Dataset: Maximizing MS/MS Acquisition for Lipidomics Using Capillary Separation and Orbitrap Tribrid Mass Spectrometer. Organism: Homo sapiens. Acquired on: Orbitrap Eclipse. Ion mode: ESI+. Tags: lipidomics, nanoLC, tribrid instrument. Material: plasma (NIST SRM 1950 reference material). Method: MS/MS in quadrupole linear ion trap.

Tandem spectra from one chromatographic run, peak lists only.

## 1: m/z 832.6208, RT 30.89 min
86.1000	15.09
125.0650	2.29
146.9691	13.94
184.0240	100.00
185.0860	2.28
282.3150	3.43
387.4130	2.63
446.3810	2.50
627.5861	8.97
634.6801	2.78
649.5770	77.88
650.1640	4.14
652.6440	9.05
773.6280	27.34

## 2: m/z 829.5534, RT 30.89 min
86.0710	11.00
87.0610	1.57
146.9761	4.58
184.0141	100.00
185.0220	7.93
186.0111	5.94
365.0271	1.58
514.0330	1.50
624.5120	1.99
645.5380	4.53
646.4770	28.05
649.7750	1.59
770.4971	10.60
829.5621	7.09

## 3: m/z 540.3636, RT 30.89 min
89.0501	6.43
102.0481	6.76
123.1090	27.17
124.1301	5.53
133.0291	9.39
239.2191	5.35
283.0580	7.27
300.0990	7.19
301.1300	15.19
302.0390	5.49
340.3281	100.00
340.8760	6.17
418.8900	8.16
507.4181	5.50

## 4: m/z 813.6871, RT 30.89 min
125.1490	3.38
184.2050	100.00
184.9830	37.60
185.9651	13.15

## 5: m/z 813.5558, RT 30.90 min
86.9330	36.79
88.0141	16.31
183.8601	100.00
262.2560	2.80
264.2440	1.51
612.6780	3.33
795.7690	3.71

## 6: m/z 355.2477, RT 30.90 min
56.9980	13.50
73.0151	64.75
83.0451	5.24
91.0201	52.15
95.1090	4.48
97.0610	4.56
109.0700	5.18
151.0011	4.69
249.1660	17.30
266.9850	5.51
267.3240	6.46
269.0150	18.21
277.0901	9.31
285.0020	100.00

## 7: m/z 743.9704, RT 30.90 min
184.1270	100.00
412.7920	27.86
427.8150	32.93
454.7130	40.75
469.7440	18.60
496.6000	22.05
496.9510	28.10
511.5080	10.47
511.8610	43.24
525.8390	10.85
538.9050	77.59
620.7681	44.68
621.1160	28.34
701.8960	10.92

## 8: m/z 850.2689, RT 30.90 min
86.0870	8.84
162.8390	8.73
184.0661	100.00
185.0700	12.73
225.1030	7.70
226.0040	4.58
238.9870	1.84
299.1050	4.61
299.7610	2.25
300.0800	4.10
354.9230	2.15
668.6090	3.27
792.2410	2.72
792.6140	23.30

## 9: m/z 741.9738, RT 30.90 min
128.9060	16.05
184.0340	100.00
186.0760	30.66
382.9600	20.75
410.8550	32.32
426.1110	15.89
452.6701	34.69
467.8960	27.17
494.8140	58.20
509.8880	54.93
536.8510	89.89
537.2660	21.92
618.5831	30.83
618.9870	52.78

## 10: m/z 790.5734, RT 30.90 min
86.0920	4.53
125.0510	1.60
184.0560	100.00
185.0600	25.59
186.0381	14.33
187.0880	1.70
607.5521	1.03
731.5120	1.52

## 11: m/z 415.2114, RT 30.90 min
72.9220	5.10
85.0760	3.37
111.0350	3.62
119.1500	100.00
120.1451	64.84
128.9930	4.14
135.1361	4.92
150.9770	4.61
177.2210	2.90
202.0990	2.91
216.2411	5.09
255.0700	4.26
345.2180	3.16
346.0280	8.50

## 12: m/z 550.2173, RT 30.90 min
221.0391	22.83
222.0641	19.63
222.9880	26.98
224.1120	21.46
239.0460	20.35
240.0450	37.65
240.7920	18.02
296.0680	21.52
356.8420	52.93
385.0050	100.00
426.8720	87.16
468.9470	64.26
497.3240	38.04
510.8870	21.67

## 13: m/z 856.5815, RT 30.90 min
86.1001	6.15
146.9380	1.72
184.1010	100.00
184.9931	1.63
673.5880	13.32
797.5910	6.71

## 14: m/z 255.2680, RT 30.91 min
54.9631	32.71
56.9600	78.40
68.9860	70.86
82.9800	65.92
92.9800	24.71
95.0080	39.76
97.0680	45.34
109.0720	30.13
142.0430	35.56
173.0260	24.92
195.1220	38.00
199.0840	100.00
213.0880	35.94
237.1121	27.20

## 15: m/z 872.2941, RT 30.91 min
81.0691	11.19
86.0671	25.68
97.0870	9.39
184.0110	100.00
294.3201	17.47
521.7170	9.16
590.1121	28.96
653.5940	9.64
689.5580	23.38
689.8690	15.59
699.8890	11.25
813.5790	44.24
828.4340	28.34
854.6420	9.09

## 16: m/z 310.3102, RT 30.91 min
56.9961	39.76
60.0010	21.11
68.9470	12.01
71.0151	10.77
82.9090	19.54
95.0620	14.09
97.0551	28.64
101.1070	100.00
111.1390	11.99
135.0160	16.57
149.1580	13.51
163.1140	11.19
250.1621	9.60
265.1350	13.55

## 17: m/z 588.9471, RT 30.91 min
355.9921	15.73
356.7670	100.00
371.9911	58.15
388.6980	12.17
398.2151	11.16
398.8900	62.79
413.7250	17.20
414.1140	15.45
430.8590	9.27
439.6771	12.16
440.8860	51.12
456.0010	27.10
482.9450	14.89
546.8381	10.28

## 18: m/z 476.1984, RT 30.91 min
88.0610	24.66
142.0441	100.00
149.0180	24.35
167.0760	26.07
221.0850	21.64
222.8781	25.78
227.0900	18.15
228.2630	17.79
242.0890	17.38
297.0490	16.76
298.0991	29.88
301.0240	18.05
302.0730	16.97
370.9520	16.58

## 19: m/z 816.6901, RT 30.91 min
86.1141	4.68
125.0110	2.53
184.0470	100.00
185.0830	27.51
186.0531	18.42
187.0291	2.12

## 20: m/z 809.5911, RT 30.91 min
86.1230	13.40
124.9921	1.59
146.9371	9.75
184.1510	100.00
185.0820	12.92
262.1931	2.36
263.2840	1.67
586.6801	1.50
604.6390	6.23
625.4830	2.00
626.6610	86.62
629.6691	1.46
750.6481	58.40
751.3250	2.07

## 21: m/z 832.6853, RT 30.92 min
70.9901	1.64
86.0460	12.02
147.0350	16.35
184.0901	83.25
185.0650	4.07
282.3020	3.95
341.3680	3.15
387.2631	2.85
627.5690	9.40
634.6830	4.25
649.5120	100.00
652.7040	11.87
670.7190	3.68
773.6040	37.13

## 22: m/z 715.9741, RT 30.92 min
384.8520	79.93
399.7680	20.86
400.7420	23.69
426.7950	84.77
441.7290	40.82
468.8400	79.39
483.8690	31.35
510.9110	100.00
515.1251	27.91
542.9680	36.35
564.9000	26.86
578.9741	71.58
592.0001	27.54
606.0100	36.62

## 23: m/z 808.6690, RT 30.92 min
86.1230	6.02
125.0380	1.82
146.9800	5.66
184.1111	100.00
185.0780	2.37
262.3060	3.65
264.2180	1.81
603.5820	4.55
625.5090	14.87
628.6740	1.70
749.6030	8.51

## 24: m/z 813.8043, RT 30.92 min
99.9070	1.38
105.8820	2.16
125.9160	14.28
126.9761	1.93
183.8000	100.00
185.8241	1.41
262.2880	2.49
264.3000	2.55
612.6420	3.62
736.6401	1.21
795.7191	4.68

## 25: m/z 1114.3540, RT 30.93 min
91.0140	20.63
149.0061	21.56
221.1781	14.14
268.9761	19.24
281.1111	20.64
285.0020	21.19
299.0941	89.65
344.8801	30.22
355.1640	100.00
358.7640	22.71
359.1090	49.63
371.0390	26.51
414.9010	24.89
428.8650	37.99

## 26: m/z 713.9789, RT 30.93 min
382.8020	78.66
424.7511	50.78
425.1380	35.55
439.7111	31.03
466.8820	66.11
481.9490	34.03
508.8520	100.00
512.7200	34.91
540.9070	21.90
562.7800	19.01
576.7990	55.52
577.1661	27.10
589.8590	33.72
604.0230	20.72

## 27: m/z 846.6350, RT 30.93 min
103.9630	2.20
146.8240	3.25
167.0800	2.33
184.0840	100.00
185.0730	15.15
186.0770	8.46
225.0181	1.83
286.1151	4.47
635.0290	1.90
641.6041	12.62
663.6240	11.29
666.6351	1.96
787.4340	9.08
787.7360	14.66

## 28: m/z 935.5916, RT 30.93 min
85.9450	2.34
102.0350	2.88
104.0481	17.41
146.9291	2.57
184.0130	2.42
206.1450	6.41
305.9930	100.00
634.7850	1.79
650.5100	4.27
758.7310	14.03
776.6050	1.65
817.7811	2.16
840.5230	1.86
917.5960	1.93

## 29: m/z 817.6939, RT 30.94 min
86.0670	5.19
124.9771	2.45
184.0410	100.00
185.0860	19.69
186.1230	12.27
187.1100	2.59
758.6260	3.58

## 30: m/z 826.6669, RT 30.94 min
86.0680	8.64
125.0610	3.20
146.9460	5.22
184.0630	100.00
185.1030	17.52
186.1710	4.77
262.2421	1.70
623.5190	5.63
629.4451	1.77
630.5780	2.32
645.2111	3.14
645.5450	30.15
648.6401	2.28
769.5720	12.62
